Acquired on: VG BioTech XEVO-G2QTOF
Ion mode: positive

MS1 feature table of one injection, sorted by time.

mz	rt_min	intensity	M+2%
145.931	0.39	3.0e2	-
113.963	0.39	6.4e2	-
143.957	0.39	3.0e2	-
163.939	0.40	4.6e2	-
159.966	0.40	4.1e2	-
158.002	0.40	4.4e2	-
158.005	0.41	3.8e2	-
139.963	0.41	3.3e2	-
117.934	0.42	3.4e2	-
97.966	0.42	3.0e2	-
184.985	0.43	4.3e2	-
145.929	0.43	3.2e2	-
143.961	0.43	3.0e2	-
158.003	0.44	6.2e2	-
159.968	0.46	4.5e2	27
184.988	0.47	3.5e2	-
182.985	0.48	6.9e2	-
184.984	0.49	3.8e2	-
142.964	0.49	3.1e2	-
159.965	0.50	4.2e2	-
143.959	0.51	4.4e2	-
163.938	0.51	3.5e2	-
113.964	0.51	5.8e2	-
96.960	0.51	2.9e2	-
184.985	0.53	3.7e2	-
107.950	0.56	3.0e2	-
145.929	0.57	3.7e2	-
118.943	0.57	4.9e2	-
158.001	0.57	3.5e2	-
159.967	0.57	3.8e2	-
143.961	0.58	3.4e2	-
163.941	0.59	5.0e2	-
156.966	0.60	3.0e2	-
139.963	0.60	2.9e2	-
97.968	0.61	3.0e2	-
143.960	0.61	3.8e2	-
118.941	0.61	3.4e2	-
171.993	0.62	3.1e2	-
143.958	0.63	3.5e2	-
158.002	0.63	4.9e2	-
118.943	0.64	4.1e2	-
142.962	0.64	3.2e2	-
117.934	0.66	3.3e2	-
143.958	0.66	4.2e2	-
128.950	0.67	7.2e2	-
163.939	0.68	4.0e2	-
186.955	0.68	7.2e2	-
143.959	0.68	3.2e2	-
182.986	0.69	4.9e2	-
105.001	0.70	3.8e2	-
130.969	0.70	3.5e2	-
219.984	0.72	4.5e2	-
231.915	0.72	3.7e2	-
413.927	0.72	3.8e2	-
186.956	0.72	3.0e2	-
243.002	0.72	6.3e2	-
232.923	0.72	3.1e2	-
526.907	0.73	7.6e2	-
82.013	0.73	7.0e2	-
271.947	0.73	5.9e2	-
643.878	0.73	4.6e2	-
415.870	0.73	4.5e2	-
583.885	0.73	4.0e2	-
240.956	0.73	3.7e2	-
158.017	0.73	3.6e2	-
160.993	0.73	3.5e2	-
413.868	0.73	7.8e2	-
106.004	0.73	5.4e2	-
468.916	0.73	5.9e2	-
414.914	0.73	3.4e2	-
527.897	0.73	6.0e2	-
185.961	0.73	5.6e2	-
497.902	0.73	4.6e2	-
614.887	0.73	4.5e2	-
755.870	0.73	4.3e2	-
611.902	0.73	3.9e2	-
254.945	0.73	3.1e2	-
297.945	0.74	4.1e2	-
538.880	0.74	3.1e2	-
83.037	0.74	3.0e2	-
227.989	0.74	6.0e2	-
355.939	0.74	5.7e2	-
94.546	0.74	4.3e2	-
586.894	0.74	3.9e2	-
871.848	0.74	3.3e2	-
271.946	0.74	7.0e2	-
451.903	0.74	6.7e2	-
100.024	0.74	4.5e2	-
231.925	0.74	4.4e2	-
755.852	0.74	4.2e2	-
499.906	0.74	4.1e2	-
754.879	0.74	3.6e2	-
337.969	0.74	3.5e2	-
272.940	0.74	3.0e2	-
612.897	0.74	7.8e2	-
613.889	0.74	6.4e2	-
298.939	0.74	6.0e2	-
610.877	0.74	5.3e2	-
254.940	0.74	3.9e2	-
355.930	0.74	3.7e2	-
414.878	0.74	3.7e2	-
727.868	0.74	3.5e2	-
451.898	0.74	6.0e2	-
228.968	0.74	5.4e2	-
869.839	0.74	4.9e2	-
470.914	0.74	4.8e2	-
266.014	0.74	3.6e2	-
870.830	0.74	3.3e2	-
610.898	0.75	7.6e2	-
263.934	0.75	5.3e2	-
414.924	0.75	4.0e2	-
288.961	0.75	7.4e2	-
354.940	0.75	6.4e2	-
316.952	0.75	5.4e2	-
240.952	0.75	5.4e2	-
527.906	0.75	5.4e2	-
140.961	0.75	4.7e2	-
469.915	0.75	4.1e2	-
697.872	0.75	3.9e2	-
272.953	0.75	3.8e2	-
315.957	0.75	3.7e2	-
528.915	0.75	3.6e2	-
337.966	0.75	3.2e2	-
127.024	0.75	3.1e2	-
95.043	0.75	3.0e2	-
227.985	0.75	7.5e2	-
204.969	0.75	7.0e2	-
497.920	0.75	5.4e2	-
66.018	0.75	5.3e2	-
123.039	0.75	4.5e2	-
74.033	0.75	3.9e2	-
413.935	0.75	3.4e2	-
157.016	0.75	6.2e2	-
451.909	0.75	5.6e2	-
583.886	0.75	4.7e2	-
528.895	0.75	4.6e2	-
726.875	0.75	3.6e2	-
240.949	0.75	3.5e2	-
266.020	0.75	3.3e2	-
255.944	0.75	3.2e2	-
536.890	0.75	3.0e2	-
468.912	0.75	6.3e2	-
107.001	0.75	5.8e2	-
451.903	0.75	5.2e2	-
585.892	0.75	4.8e2	-
415.872	0.75	4.1e2	-
868.859	0.75	4.0e2	-
699.878	0.75	3.6e2	-
500.904	0.75	3.3e2	-
498.909	0.76	7.4e2	-
611.891	0.76	7.1e2	-
497.911	0.76	6.1e2	-
83.037	0.76	3.2e2	-
219.986	0.76	7.8e2	-
610.888	0.76	7.3e2	-
113.010	0.76	5.7e2	-
756.866	0.76	3.6e2	-
454.901	0.76	3.4e2	-
582.912	0.76	3.4e2	-
243.000	0.76	6.9e2	-
355.934	0.76	4.5e2	-
228.972	0.76	4.4e2	-
267.012	0.76	3.9e2	-
753.866	0.76	3.3e2	-
266.014	0.76	3.2e2	-
74.530	0.76	3.0e2	-
583.896	0.76	7.6e2	-
386.928	0.76	6.9e2	-
287.960	0.76	6.8e2	-
754.866	0.76	5.2e2	-
146.164	0.76	3.8e2	-
186.958	0.76	3.7e2	-
425.954	0.76	3.2e2	-
297.946	0.76	4.8e2	-
158.014	0.76	4.8e2	-
840.848	0.76	3.9e2	-
240.958	0.76	3.9e2	-
312.917	0.76	3.5e2	-
498.897	0.76	3.5e2	-
265.930	0.76	3.4e2	-
337.974	0.76	3.3e2	-
298.944	0.76	5.5e2	-
149.953	0.76	4.7e2	-
271.950	0.76	4.0e2	-
724.865	0.76	2.9e2	-
413.874	0.77	6.2e2	-
185.959	0.77	4.6e2	-
698.873	0.77	3.6e2	-
398.914	0.77	3.0e2	-
527.897	0.77	5.9e2	-
272.943	0.77	4.1e2	-
100.025	0.77	2.9e2	-
314.956	0.77	7.8e2	-
255.940	0.77	4.4e2	-
228.964	0.77	3.6e2	-
528.905	0.77	3.6e2	-
151.951	0.77	3.0e2	-
216.949	0.77	6.1e2	-
526.894	0.77	5.8e2	-
610.877	0.77	5.3e2	-
